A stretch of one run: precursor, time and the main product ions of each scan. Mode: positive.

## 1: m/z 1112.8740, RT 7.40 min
M/Z,Intensity
283.2627,999
284.2661,183
311.2939,962
312.2971,202

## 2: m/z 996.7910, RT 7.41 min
M/Z,Intensity
255.2313,125
283.2625,999
284.2658,190
311.2936,126

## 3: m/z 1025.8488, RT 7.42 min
M/Z,Intensity
98.9845,999
283.2627,132
284.2661,42
311.2939,132
312.2971,42

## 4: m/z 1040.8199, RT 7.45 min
M/Z,Intensity
255.2361,293
256.2350,56
283.2682,999
284.2660,186
311.2939,340
312.3036,82

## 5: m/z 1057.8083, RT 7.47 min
M/Z,Intensity
98.9846,11
311.2939,11
312.2971,13
313.3003,9
773.5380,31
774.5403,15
1057.8088,999

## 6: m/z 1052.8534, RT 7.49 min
M/Z,Intensity
98.9845,132
311.2938,999
312.2971,205

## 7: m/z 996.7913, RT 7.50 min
M/Z,Intensity
255.2314,245
256.2348,43
283.2627,999
284.2660,196
311.2938,239
312.2971,59

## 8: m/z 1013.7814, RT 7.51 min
M/Z,Intensity
115.1119,13
117.0912,19
173.1535,21
175.1353,6
311.2932,10
312.2971,12
313.3007,9
729.5112,32
730.5161,13
1013.7827,999

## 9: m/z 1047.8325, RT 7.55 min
M/Z,Intensity
309.2783,170
457.3410,125
613.4794,999
614.4827,437

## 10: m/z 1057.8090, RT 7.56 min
M/Z,Intensity
87.0446,19
98.9846,27
117.0911,14
311.2940,13
312.3028,11
313.3055,8
773.5336,27
774.5425,14
1057.8085,999

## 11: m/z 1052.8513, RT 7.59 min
M/Z,Intensity
98.9845,326
283.2627,45
311.2939,999
312.2972,211
537.3940,55

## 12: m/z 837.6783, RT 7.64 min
M/Z,Intensity
553.4071,11
837.6778,999

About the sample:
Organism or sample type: Homo sapiens
Acquired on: Q Exactive
Study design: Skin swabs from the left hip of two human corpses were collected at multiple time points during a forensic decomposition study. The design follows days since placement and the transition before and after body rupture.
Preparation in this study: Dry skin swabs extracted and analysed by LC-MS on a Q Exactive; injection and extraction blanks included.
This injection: time: 10 days since placement; material: skin swab, left hip (dry swab); clinical group: post rupture
Study: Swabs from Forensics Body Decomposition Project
